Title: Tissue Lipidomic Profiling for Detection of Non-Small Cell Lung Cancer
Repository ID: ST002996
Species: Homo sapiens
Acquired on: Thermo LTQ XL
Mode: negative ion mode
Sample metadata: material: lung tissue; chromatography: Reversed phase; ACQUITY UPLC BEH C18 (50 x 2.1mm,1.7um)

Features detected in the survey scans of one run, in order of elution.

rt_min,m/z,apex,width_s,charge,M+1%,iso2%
1.66,368.2628,4.8e5,8,-,-,-
1.66,531.1735,4.6e5,26,1,26,-
1.66,279.2329,3.6e5,10,-,-,-
1.66,421.3330,3.0e5,10,-,-,-
1.66,181.0511,2.5e5,259,-,-,-
1.66,118.9912,2.1e5,48,-,-,-
1.66,289.0555,2.0e5,38,-,-,-
1.66,488.3285,1.7e5,8,-,-,-
1.66,610.2676,1.6e5,12,-,-,-
1.66,221.0464,1.5e5,59,-,-,-
1.66,317.0505,1.4e5,33,-,-,-
1.66,275.0400,1.4e5,49,-,-,-
1.66,530.1774,1.4e5,24,-,-,-
1.66,184.0620,1.4e5,60,-,-,-
1.66,114.9884,1.3e5,15,-,-,-
1.66,470.1270,1.3e5,21,-,-,-
1.66,164.0456,1.3e5,69,-,-,-
1.66,818.4832,1.2e5,16,-,-,-
1.66,200.0459,1.2e5,86,-,-,-
1.66,220.0622,1.0e5,29,-,-,-
1.66,224.0573,9.7e4,73,-,-,-
1.66,146.9601,9.2e4,52,-,-,-
1.66,589.4473,9.0e4,12,-,-,-
1.66,709.4014,8.9e4,6,-,-,-
1.66,165.0295,8.2e4,25,-,-,-
1.66,159.9746,7.4e4,8,-,-,-
1.66,238.0731,7.4e4,42,-,-,-
1.66,209.0826,7.2e4,70,-,-,-
1.66,293.0499,7.1e4,13,-,-,-
1.66,226.0729,7.1e4,80,-,-,-
1.66,203.0456,6.9e4,20,-,-,-
1.68,146.0349,5.4e5,133,-,-,-
1.68,190.0139,2.9e5,264,-,-,-
1.68,173.0460,2.7e5,172,-,-,-
1.68,447.3488,2.1e5,12,-,-,-
1.68,196.0621,2.1e5,24,-,-,-
1.68,146.0236,2.1e5,263,-,-,-
1.68,162.0298,2.0e5,51,-,-,-
1.68,354.3015,1.7e5,5,-,-,-
1.68,187.0617,1.7e5,94,-,-,-
1.68,136.8619,1.5e5,36,-,-,-
1.68,591.4627,1.4e5,12,-,-,-
1.68,463.2885,1.4e5,12,-,-,-
1.68,248.0287,1.2e5,39,-,-,-
1.68,196.0508,1.1e5,36,-,-,-
1.68,169.0146,1.1e5,231,-,-,-
1.68,213.0411,9.5e4,58,-,-,-
1.70,552.3672,4.5e5,14,1,27,-
1.70,693.5492,2.4e5,10,-,-,-
1.70,211.0619,1.4e5,82,-,-,-
1.70,123.0187,1.2e5,97,-,-,-
1.70,331.0662,7.1e4,49,-,-,-
1.72,296.0680,3.4e5,35,-,-,-
1.72,172.0507,2.6e5,251,-,-,-
1.72,573.4522,1.5e5,14,-,-,-
1.72,135.0301,1.3e5,65,-,-,-
1.72,532.9258,1.3e5,87,-,-,-
1.72,157.0397,1.3e5,260,-,-,-
1.72,301.0555,7.6e4,23,-,-,-
1.72,201.0774,7.6e4,53,-,-,-
1.72,130.0497,6.7e4,81,-,-,-
1.72,113.0169,6.3e4,13,-,-,-
1.72,250.0732,5.9e4,26,-,-,-
1.75,467.3746,2.4e5,20,1,27,-
1.75,386.2737,2.4e5,17,-,-,-
1.75,539.4322,1.1e5,12,-,-,-
1.75,155.8730,7.9e4,37,-,-,-
1.75,221.0575,6.5e4,27,-,-,-
1.75,150.0186,6.3e4,57,-,-,-
1.75,247.0624,5.0e4,26,-,-,-
1.79,730.4672,2.0e5,9,1,45,-
1.79,418.2998,1.7e5,7,-,-,-
1.79,304.0552,7.0e4,14,-,-,-
1.82,134.0348,3.9e5,85,-,-,-
1.82,552.3314,3.1e5,16,-,-,-
1.82,646.3947,2.7e5,12,1,30,-
1.82,929.6382,2.1e5,10,1,58,-
1.82,226.9781,2.0e5,52,-,-,-
1.82,582.3782,1.6e5,10,-,-,-
1.82,945.6320,1.3e5,10,1,56,-
1.82,464.2876,1.1e5,8,-,-,-
1.82,236.0285,1.0e5,56,-,-,-
1.82,660.4253,8.8e4,10,-,-,-
1.82,265.0545,7.7e4,13,-,-,-
1.82,987.6800,7.6e4,6,-,-,-
1.82,700.9088,5.6e4,33,-,-,-
1.86,532.3023,2.2e5,12,1,37,-
1.86,578.3472,1.2e5,26,1,41,-
1.86,208.0622,8.9e4,224,-,-,-
1.86,594.2730,8.5e4,12,-,-,-
1.86,756.4830,7.0e4,10,-,-,-
1.86,123.0551,6.4e4,24,-,-,-
1.86,116.0793,5.8e4,10,-,-,-
1.88,490.3302,1.7e5,16,-,-,-
1.88,600.2905,5.3e4,8,-,-,-
1.88,219.0670,5.3e4,19,-,-,-
1.88,228.0638,5.2e4,15,-,-,-
1.88,192.0407,5.0e4,12,-,-,-
1.90,958.9286,3.0e5,10,1,20,-
1.90,912.9227,1.7e5,10,-,-,-
1.90,931.6483,7.6e4,8,-,-,-
1.90,142.0498,5.1e4,16,-,-,-
1.92,259.0225,5.4e4,21,-,-,-
1.92,124.0391,4.9e4,20,-,-,-
1.95,299.2593,4.2e5,21,1,18,-
1.95,135.0552,1.2e5,27,-,-,-
1.95,215.8372,6.9e4,24,-,-,-
1.95,500.3960,5.2e4,10,-,-,-
1.95,501.0922,4.9e4,19,-,-,-
1.95,247.8097,4.8e4,20,-,-,-
1.99,219.0412,8.1e4,11,-,-,-
2.02,197.9625,2.3e5,13,-,-,-
2.02,144.0268,6.7e4,25,-,-,-
2.02,117.0445,4.8e4,20,-,-,-
2.06,132.0555,2.1e5,198,-,-,-
2.06,158.0713,8.9e4,195,-,-,-
2.08,195.0244,1.4e5,13,-,-,-
2.08,470.0247,5.3e4,13,-,-,-
2.10,152.9770,1.3e5,16,-,-,-
2.10,168.0558,1.1e5,238,-,-,-
2.10,313.0787,1.0e5,9,-,-,-
2.10,165.0400,7.6e4,13,-,-,-
2.12,154.9727,1.3e5,17,-,-,-
2.12,463.2891,8.1e4,11,-,-,-
2.12,250.0444,7.2e4,35,-,-,-
2.12,353.2004,7.0e4,19,-,-,-
2.12,200.0822,5.8e4,29,-,-,-
2.12,503.3399,5.4e4,6,-,-,-
2.14,356.2631,2.7e5,22,1,20,-
2.14,618.4147,1.3e5,16,1,42,-
2.14,242.9432,8.2e4,22,-,-,-
2.14,644.4308,7.9e4,9,-,-,-
2.14,288.9358,6.4e4,10,-,-,-
2.14,172.0619,5.9e4,18,-,-,-
2.14,168.9885,5.6e4,26,-,-,-
2.14,200.0570,5.5e4,12,-,-,-
2.14,516.3461,5.4e4,13,-,-,-
2.14,198.0411,5.1e4,29,-,-,-
2.15,293.1757,5.0e5,11,1,19,-
2.15,339.2001,4.5e5,14,1,22,-
2.15,325.1846,4.1e5,14,1,19,-
2.15,255.2329,3.0e5,11,-,-,-
2.15,591.4635,1.8e5,10,1,42,-
2.15,467.3744,1.8e5,9,-,-,-
2.15,493.3905,1.6e5,9,-,-,-
2.15,331.2645,1.3e5,8,-,-,-
2.15,342.2473,1.2e5,9,-,-,-
2.15,437.3050,1.2e5,11,-,-,-
2.15,309.1743,1.1e5,21,-,-,-
2.15,433.1132,1.1e5,11,-,-,-
2.15,236.1051,1.0e5,12,-,-,-
2.15,355.1585,9.7e4,12,-,-,-
2.15,505.3561,9.6e4,11,-,-,-
2.15,573.4529,9.0e4,10,-,-,-
2.15,271.2281,8.8e4,10,-,-,-
2.15,507.3150,8.7e4,9,-,-,-
2.15,473.2828,8.6e4,21,-,-,-
2.15,786.4941,7.9e4,10,-,-,-
2.15,281.1048,7.4e4,21,-,-,-
2.15,537.4164,6.8e4,7,-,-,-
2.15,430.1140,6.7e4,7,-,-,-
2.15,828.5046,6.1e4,10,-,-,-
2.15,421.3327,5.8e4,8,-,-,-
2.15,337.2057,5.5e4,18,-,-,-
2.15,311.2019,5.5e4,8,-,-,-
2.15,221.1542,5.4e4,10,-,-,-
2.15,435.2888,5.2e4,9,-,-,-
2.17,340.1298,3.6e5,14,-,-,-
2.17,265.1480,3.4e5,20,-,-,-
2.17,242.1759,2.9e5,10,-,-,-
2.17,449.3644,2.3e5,8,1,32,-
2.17,311.1689,2.2e5,15,-,-,-
2.17,539.4322,1.6e5,10,-,-,-
2.17,517.3900,1.3e5,8,-,-,-
2.17,470.1267,1.1e5,11,-,-,-
2.17,423.3484,1.1e5,8,-,-,-
2.17,465.3585,9.2e4,9,-,-,-
2.17,297.1531,8.8e4,9,-,-,-
2.17,355.3221,8.6e4,10,-,-,-
2.17,225.0777,8.2e4,43,-,-,-
2.17,260.9832,8.1e4,100,-,-,-
2.17,191.0566,7.6e4,51,-,-,-
2.17,575.4687,7.0e4,8,-,-,-
2.17,403.2627,6.6e4,9,-,-,-
2.17,308.0404,6.3e4,32,-,-,-
2.17,208.0510,5.8e4,67,-,-,-
2.17,812.5095,5.8e4,8,-,-,-
2.17,179.0453,5.7e4,11,-,-,-
2.17,212.0823,5.6e4,32,-,-,-
2.21,447.3485,3.9e5,9,1,32,-
2.21,281.2486,3.6e5,9,1,16,-
2.21,473.3639,2.8e5,9,1,44,-
2.21,593.4796,2.7e5,9,1,39,-
2.21,189.0074,2.0e5,79,-,-,-
2.21,397.3325,1.6e5,7,-,-,-
2.21,478.3306,1.5e5,9,-,-,-
2.21,266.0881,1.5e5,10,-,-,-
2.21,426.1256,1.4e5,50,-,-,-
2.21,311.1157,1.4e5,9,-,-,-
2.21,369.1211,1.3e5,12,-,-,-
